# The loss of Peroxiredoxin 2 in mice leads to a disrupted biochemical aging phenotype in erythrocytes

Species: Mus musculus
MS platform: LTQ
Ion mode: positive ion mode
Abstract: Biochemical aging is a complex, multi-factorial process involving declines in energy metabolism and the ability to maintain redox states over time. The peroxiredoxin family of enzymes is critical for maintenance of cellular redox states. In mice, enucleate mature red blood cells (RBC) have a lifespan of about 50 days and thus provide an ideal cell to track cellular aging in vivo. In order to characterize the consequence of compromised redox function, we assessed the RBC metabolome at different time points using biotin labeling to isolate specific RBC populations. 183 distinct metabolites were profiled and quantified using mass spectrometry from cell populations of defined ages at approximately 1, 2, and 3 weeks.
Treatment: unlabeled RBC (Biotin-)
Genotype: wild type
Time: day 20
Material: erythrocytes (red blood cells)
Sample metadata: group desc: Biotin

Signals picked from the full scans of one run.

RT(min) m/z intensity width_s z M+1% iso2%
0.64 899.9 9.7e3 3 - - -
0.64 738.8 9.1e3 3 - - -
0.64 572.8 7.7e3 2 - - -
0.64 482.8 6.6e3 4 - - -
0.64 211.2 6.1e4 3 - - -
0.64 276.9 5.1e4 3 - - -
0.64 866.4 4.6e4 3 1 23 -
0.64 732.4 3.5e4 2 - - -
0.64 882.3 2.8e4 2 - - -
0.64 464.8 2.7e4 4 - - -
0.64 680.4 2.5e4 2 - - -
0.64 566.7 2.2e4 4 1 17 -
0.64 597.5 2.0e4 2 - - -
0.64 706.6 1.9e4 3 - - -
0.64 672.6 1.9e4 3 - - -
0.64 294.3 1.9e4 4 - - -
0.64 600.6 1.8e4 5 - - -
0.64 774.5 1.7e4 3 - - -
0.64 639.6 1.7e4 3 - - -
0.64 584.6 1.7e4 2 - - -
0.64 786.4 1.6e4 2 - - -
0.64 707.3 1.5e4 2 - - -
0.64 448.8 1.5e4 2 - - -
0.64 735.6 1.4e4 5 - - -
0.64 741.6 1.4e4 3 - - -
0.64 742.6 1.4e4 3 1 45 -
0.64 673.7 1.3e4 2 - - -
0.64 703.7 1.3e4 3 - - -
0.64 876.6 1.3e4 3 - - -
0.64 516.6 1.3e4 3 - - -
0.64 346.8 1.1e4 2 - - -
0.64 919.4 1.1e4 3 - - -
0.64 702.8 1.1e4 2 - - -
0.64 726.5 1.0e4 1 - - -
0.64 841.9 9.8e3 2 - - -
0.64 538.6 9.5e3 3 - - -
0.64 521.7 9.2e3 2 - - -
0.64 571.6 9.2e3 4 - - -
0.64 657.6 8.7e3 3 - - -
0.64 592.7 8.7e3 2 - - -
0.64 610.4 8.6e3 4 - - -
0.64 705.3 8.5e3 2 - - -
0.64 414.4 8.2e3 2 - - -
0.64 670.5 7.8e3 2 - - -
0.64 856.3 7.7e3 2 - - -
0.64 873.6 7.0e3 3 - - -
0.64 365.0 6.5e3 4 - - -
0.64 795.8 6.1e3 3 - - -
0.64 486.5 6.0e3 2 - - -
0.65 213.1 4.5e4 1 - - -
0.65 246.2 4.1e4 2 - - -
0.65 252.4 4.0e4 3 - - -
0.65 220.2 3.4e4 1 - - -
0.65 552.6 3.2e4 1 1 33 -
0.65 484.7 3.0e4 1 - - -
0.65 316.9 2.1e4 2 - - -
0.65 400.9 2.0e4 1 - - -
0.65 264.9 2.0e4 2 - - -
0.65 224.1 1.9e4 7 - - -
0.65 900.5 1.9e4 3 - - -
0.65 536.6 1.8e4 1 - - -
0.65 568.7 1.7e4 2 1 53 -
0.65 384.7 1.7e4 1 - - -
0.65 620.5 1.7e4 2 - - -
0.65 740.4 1.6e4 2 - - -
0.65 468.7 1.6e4 2 - - -
0.65 588.6 1.6e4 2 - - -
0.65 380.8 1.4e4 3 - - -
0.65 777.1 1.4e4 3 - - -
0.65 452.7 1.4e4 2 - - -
0.65 585.7 1.3e4 3 - - -
0.65 301.1 1.3e4 6 - - -
0.65 543.8 1.3e4 2 1 42 -
0.65 623.5 1.3e4 3 - - -
0.65 611.8 1.3e4 3 - - -
0.65 362.1 1.2e4 2 - - -
0.65 658.7 1.2e4 2 - - -
0.65 335.0 1.2e4 4 - - -
0.65 537.8 1.1e4 3 - - -
0.65 272.1 1.1e4 2 - - -
0.65 519.9 1.1e4 1 - - -
0.65 583.8 1.1e4 2 - - -
0.65 692.2 1.0e4 2 - - -
0.65 688.7 9.1e3 2 - - -
0.65 542.6 8.8e3 2 - - -
0.65 557.5 8.3e3 1 - - -
0.65 539.8 8.0e3 2 - - -
0.65 628.8 7.8e3 2 - - -
0.65 256.2 7.4e3 1 - - -
0.65 423.8 7.4e3 2 - - -
0.65 643.7 6.9e3 2 - - -
0.65 772.6 6.8e3 3 - - -
0.65 603.7 6.7e3 2 - - -
0.65 438.9 6.0e3 1 - - -
0.66 164.0 5.9e4 1 - - -
0.66 143.1 5.5e4 2 - - -
0.66 156.1 5.4e4 1 - - -
0.66 203.1 5.1e4 1 - - -
0.66 128.2 4.2e4 1 - - -
0.66 219.1 3.4e4 5 - - -
0.66 197.1 3.3e4 3 - - -
0.66 155.0 3.2e4 7 - - -
0.66 166.0 2.8e4 1 - - -
0.66 233.0 2.3e4 1 - - -
0.66 321.0 2.3e4 3 - - -
0.66 165.1 2.3e4 1 - - -
0.66 178.1 2.0e4 1 - - -
0.66 144.1 1.9e4 2 - - -
0.66 257.0 1.7e4 1 - - -
0.66 305.0 1.5e4 3 - - -
0.66 161.1 1.5e4 2 - - -
0.66 440.9 1.3e4 3 - - -
0.66 541.3 1.2e4 3 - - -
0.66 247.2 1.2e4 2 - - -
0.66 304.2 1.2e4 2 - - -
0.66 297.1 1.2e4 3 - - -
0.66 576.8 1.1e4 2 - - -
0.66 353.1 1.1e4 2 - - -
0.66 419.7 1.1e4 3 - - -
0.66 322.0 9.8e3 3 - - -
0.66 329.9 9.2e3 5 - - -
0.66 652.7 8.9e3 2 - - -
0.66 249.1 8.7e3 3 - - -
0.66 429.6 8.3e3 2 - - -
0.66 497.9 7.7e3 3 - - -
0.66 605.3 7.6e3 2 - - -
0.66 121.1 5.1e4 2 - - -
0.66 283.1 3.0e4 2 - - -
0.66 172.1 2.3e4 4 - - -
0.66 299.0 2.0e4 2 - - -
0.66 370.9 2.0e4 3 - - -
0.66 215.1 1.6e4 2 - - -
0.66 346.0 1.3e4 3 - - -
0.66 113.1 1.3e4 2 - - -
0.66 271.1 1.2e4 16 - - -
0.66 336.2 1.1e4 2 - - -
0.66 142.1 1.0e4 4 - - -
0.66 445.9 7.0e3 3 - - -
0.66 406.9 7.0e3 1 - - -
0.66 270.1 7.0e3 4 - - -
0.66 315.0 6.1e3 3 - - -
0.67 216.1 2.6e4 2 - - -
0.67 309.0 2.4e4 3 - - -
0.67 307.9 2.3e4 2 - - -
0.67 212.2 1.5e4 3 - - -
0.67 232.1 1.0e4 3 - - -
0.67 427.7 9.7e3 3 - - -
0.67 313.9 8.0e3 4 - - -
0.67 131.0 6.1e4 4 - - -
0.67 117.0 5.6e4 5 - - -
0.67 277.1 5.2e4 2 - - -
0.67 225.1 2.7e4 4 - - -
0.67 307.0 2.0e4 2 - - -
0.67 412.1 1.8e4 2 - - -
0.67 336.9 1.5e4 4 - - -
0.67 160.1 1.4e4 3 - - -
0.68 268.1 4.9e4 3 - - -
0.68 383.7 3.9e4 2 - - -
0.68 471.8 2.5e4 2 - - -
0.68 447.9 2.4e4 3 - - -
0.68 276.1 1.5e4 6 - - -
0.68 267.1 1.3e4 4 - - -
0.68 447.0 8.7e3 6 - - -
0.68 306.1 7.5e3 4 - - -
0.69 220.0 5.6e4 3 - - -
0.69 338.2 5.0e4 2 - - -
0.69 472.8 4.7e4 3 1 35 -
0.69 228.2 2.3e4 4 - - -
0.69 355.3 2.0e4 3 - - -
0.69 221.0 1.9e4 3 - - -
0.69 360.1 1.3e4 6 1 31 -
0.69 372.1 8.3e3 8 - - -
0.69 282.3 6.0e3 4 - - -
0.69 472.7 5.7e4 3 1 29 -
0.69 279.0 5.5e4 7 - - -
0.69 187.2 4.3e4 5 - - -
0.69 248.1 2.3e4 3 - - -
0.69 350.0 1.5e4 2 - - -
0.69 242.3 9.0e3 4 - - -
0.69 332.1 6.4e3 4 - - -
0.70 278.2 2.8e4 6 - - -
0.70 130.3 2.4e4 7 - - -
0.70 200.2 1.5e4 5 - - -
0.70 252.2 7.0e3 2 - - -
0.71 260.4 1.5e4 4 - - -
0.71 300.1 8.4e3 3 - - -
0.72 345.9 1.3e4 2 - - -
0.72 471.1 6.2e3 2 - - -
0.72 384.1 6.1e3 4 - - -
0.72 331.2 6.2e3 3 - - -
0.74 138.1 3.7e4 3 - - -
0.74 455.0 3.2e4 3 1 15 11
0.74 323.2 2.0e4 3 - - -
0.74 272.1 3.3e4 2 - - -
0.74 454.1 1.2e4 2 - - -
0.74 322.5 6.4e3 4 - - -
0.75 310.1 3.2e4 4 1 19 -
0.75 379.3 1.6e4 3 1 22 -
0.76 162.1 5.8e4 2 - - -
0.76 373.2 2.2e4 3 - - -
0.76 302.9 1.1e4 3 - - -
0.76 509.9 8.7e3 2 - - -
0.76 336.9 7.9e3 2 - - -
0.77 244.1 3.6e4 2 - - -
0.78 369.3 5.6e4 9 - - -
0.79 252.1 3.3e4 2 - - -
0.79 184.1 2.6e4 3 - - -
0.79 144.1 2.4e4 3 - - -
0.79 255.1 1.2e4 22 - - -
0.79 688.1 1.0e4 2 1 59 -
0.79 413.1 8.8e3 2 1 20 19
0.79 481.2 7.5e3 2 1 34 19
0.80 268.1 2.9e4 3 - - -
0.80 686.1 2.0e4 2 1 28 -
0.80 325.3 1.3e4 28 1 30 -
0.80 297.1 7.0e3 7 - - -
0.81 296.1 1.1e4 5 - - -
0.81 475.0 7.0e3 3 1 28 -
0.82 346.0 1.7e4 3 - - -
0.83 246.1 4.9e4 5 1 19 -
0.84 335.0 3.0e4 3 - - -
0.84 430.9 2.7e4 2 1 17 -
0.84 269.0 2.6e4 3 - - -
0.84 175.1 2.4e4 4 - - -
0.84 306.1 6.4e3 3 - - -
0.84 292.0 2.0e4 3 - - -
0.84 298.2 6.3e3 6 - - -
0.85 308.9 2.1e4 4 - - -
0.85 314.1 9.7e3 4 - - -
0.86 293.2 1.0e4 7 - - -
0.86 308.3 8.5e3 5 - - -
0.87 198.1 3.8e4 3 - - -
0.87 315.2 6.6e3 8 - - -
0.88 336.1 1.3e4 4 - - -
0.88 301.2 7.0e3 3 - - -
0.89 577.9 8.9e3 2 1 13 -
0.89 306.2 6.7e3 3 - - -
0.91 248.1 2.6e4 2 - - -
0.92 394.4 2.8e4 6 - - -
0.92 249.1 2.3e4 2 1 22 -
0.92 391.0 1.7e4 42 - - -
0.93 276.1 8.9e3 5 - - -
0.94 437.1 7.6e3 2 1 33 -
0.95 274.1 1.0e4 2 - - -
0.96 277.1 1.3e4 3 - - -
0.96 487.1 9.6e3 2 1 25 27
0.96 383.4 7.0e3 6 - - -
0.97 231.1 2.5e4 2 - - -
0.97 146.1 1.2e4 5 - - -
0.97 411.6 6.3e3 6 - - -
0.98 216.2 1.1e4 5 - - -
0.99 411.2 9.1e3 11 - - -
0.99 162.1 2.4e4 2 - - -
0.99 224.1 1.8e4 3 - - -
0.99 218.1 1.5e4 3 - - -
0.99 240.2 9.8e3 3 - - -
0.99 233.1 8.9e3 4 - - -
0.99 274.1 6.6e3 2 - - -
1.00 219.1 6.0e4 2 1 16 -
1.00 428.0 2.4e4 4 - - -
1.00 425.0 6.3e3 3 1 46 -
1.01 133.1 2.1e4 3 - - -
1.01 212.1 8.3e3 4 - - -
1.02 484.3 3.6e4 4 1 30 9
1.02 217.1 2.6e4 24 - - -
1.02 244.1 1.1e4 3 - - -
1.02 260.2 8.1e3 2 - - -
1.03 130.1 4.8e4 2 - - -
1.04 437.2 8.6e3 2 1 23 -
1.04 428.0 2.6e4 11 - - -
1.04 394.5 2.5e4 4 - - -
1.04 409.1 7.5e3 3 - - -
1.05 407.1 2.1e4 1 1 36 -
1.06 487.1 1.3e4 2 - - -
1.07 526.9 2.1e4 10 1 28 -
1.07 292.2 6.6e3 2 - - -
1.08 484.3 1.2e4 3 - - -
1.08 536.0 6.6e3 2 - - -
1.09 563.8 3.5e4 2 - - -
1.09 275.8 2.7e4 2 - - -
1.09 192.0 2.3e4 2 - - -
1.09 208.0 2.0e4 3 - - -
1.09 481.8 1.1e4 2 - - -
1.09 332.2 9.0e3 2 - - -
1.09 326.8 8.6e3 3 - - -
1.09 392.1 7.8e3 5 - - -
1.09 273.1 7.1e3 2 - - -
1.10 339.9 4.4e4 2 1 12 -
1.10 229.9 2.7e4 3 - - -
1.10 256.2 2.3e4 2 - - -
1.10 357.0 1.7e4 2 - - -
1.10 318.0 9.9e3 3 - - -
1.10 447.9 8.3e3 3 - - -
1.10 370.3 2.3e4 4 - - -
1.10 158.2 1.7e4 2 - - -
1.10 226.1 1.5e4 3 - - -
1.10 695.8 1.1e4 2 - - -
1.10 267.5 9.0e3 2 - - -
1.10 447.2 8.0e3 3 - - -
1.10 355.9 7.7e3 3 - - -
1.10 359.0 6.0e3 3 - - -
1.11 349.0 5.7e4 4 1 35 13
1.11 279.9 2.5e4 2 1 32 18
1.11 247.1 1.9e4 2 - - -
1.11 253.1 8.6e3 3 - - -
1.11 235.9 7.4e3 2 - - -
1.12 321.9 3.0e4 2 - - -
1.12 222.0 2.1e4 4 - - -
1.12 212.2 1.8e4 4 - - -
1.12 203.1 1.4e4 3 - - -
1.12 265.5 9.2e3 2 - - -
1.12 228.1 9.1e3 3 - - -
1.12 122.2 7.1e3 4 - - -
1.12 107.1 4.9e4 2 1 15 8
1.12 212.9 3.5e4 3 - - -
1.12 175.1 3.2e4 2 - - -
1.12 303.1 1.7e4 2 - - -
1.12 402.5 1.3e4 2 - - -
1.12 298.2 1.2e4 3 - - -
1.12 509.8 9.8e3 2 - - -
1.12 518.7 8.6e3 4 - - -
1.12 758.8 8.0e3 3 - - -
1.12 579.2 7.9e3 3 - - -
1.12 296.1 7.9e3 2 - - -
1.12 360.1 6.5e3 2 1 40 -
1.13 546.8 2.8e4 3 1 44 20
1.13 579.8 1.2e4 2 - - -
1.13 231.0 1.1e4 2 - - -
1.13 240.1 1.1e4 3 - - -
1.13 430.8 9.3e3 3 - - -
1.13 485.5 6.5e3 2 - - -
1.14 301.9 3.4e4 3 - - -
1.14 300.9 1.4e4 2 - - -
1.14 388.7 1.1e4 2 - - -
1.14 320.9 9.8e3 2 - - -
1.14 464.6 7.3e3 2 - - -
1.14 204.1 3.0e4 13 - - -
1.14 176.1 1.2e4 3 - - -
1.14 744.0 1.2e4 2 - - -
1.14 365.2 1.2e4 3 - - -
1.14 327.2 1.0e4 1 - - -
1.14 286.7 1.0e4 2 - - -
1.14 194.1 9.9e3 8 - - -
1.14 451.3 8.0e3 2 - - -
1.14 543.0 7.3e3 2 - - -
1.15 229.2 3.3e4 2 - - -
1.15 144.1 7.1e3 1 - - -
1.16 114.2 3.5e4 23 - - -
1.16 330.0 1.4e4 7 - - -
1.16 392.8 1.4e4 2 - - -
1.16 276.2 7.0e3 2 - - -
1.16 410.1 6.1e3 2 - - -
1.16 924.7 2.5e4 1 - - -
1.16 251.2 2.1e4 5 - - -
1.16 247.2 1.5e4 1 - - -
1.16 668.1 1.4e4 1 1 26 -
1.16 391.9 1.3e4 4 - - -
1.16 618.9 1.2e4 1 - - -
1.16 670.9 1.1e4 3 - - -
1.16 291.0 8.6e3 5 - - -
1.17 313.1 1.5e4 5 - - -
1.17 252.1 8.2e3 14 - - -
1.17 399.2 6.1e3 2 - - -
1.17 259.0 1.9e4 2 - - -
1.17 290.1 1.6e4 5 - - -
1.17 371.2 1.2e4 6 - - -
1.17 346.1 7.3e3 4 - - -
1.17 418.7 6.8e3 2 - - -
1.17 409.1 6.7e3 3 - - -
1.17 656.9 6.2e3 2 1 59 -
1.18 273.0 1.7e4 4 - - -
1.18 412.1 1.4e4 2 - - -
1.18 289.0 1.4e4 4 - - -
1.18 370.9 9.4e3 5 - - -
1.18 258.3 7.2e3 4 - - -
1.19 134.2 9.1e3 9 - - -
1.20 177.1 1.2e4 11 - - -
1.20 287.1 8.3e3 3 - - -
1.21 224.0 2.3e4 10 - - -
1.21 526.9 1.1e4 10 - - -
1.22 428.1 2.4e4 5 1 15 -
1.22 214.1 1.2e4 12 - - -
1.22 233.2 1.1e4 11 - - -
1.22 272.1 7.4e3 5 - - -
1.22 110.4 6.2e3 3 - - -
1.22 418.9 6.1e3 4 - - -
1.22 197.0 2.8e4 12 - - -
1.22 278.3 2.7e4 2 - - -
1.22 744.0 1.4e4 4 - - -
1.23 133.1 1.4e4 11 - - -
1.23 256.2 9.0e3 10 - - -
1.24 349.0 4.2e4 3 1 17 7
1.24 394.5 2.9e4 3 - - -
1.24 332.7 1.6e4 2 - - -
1.24 685.9 9.0e3 3 1 20 -
1.26 248.2 6.1e4 2 1 13 -
1.26 383.1 5.2e4 2 1 24 -
1.26 210.0 4.7e4 8 - - -
1.26 247.1 1.9e4 4 - - -
1.26 193.1 1.4e4 8 - - -
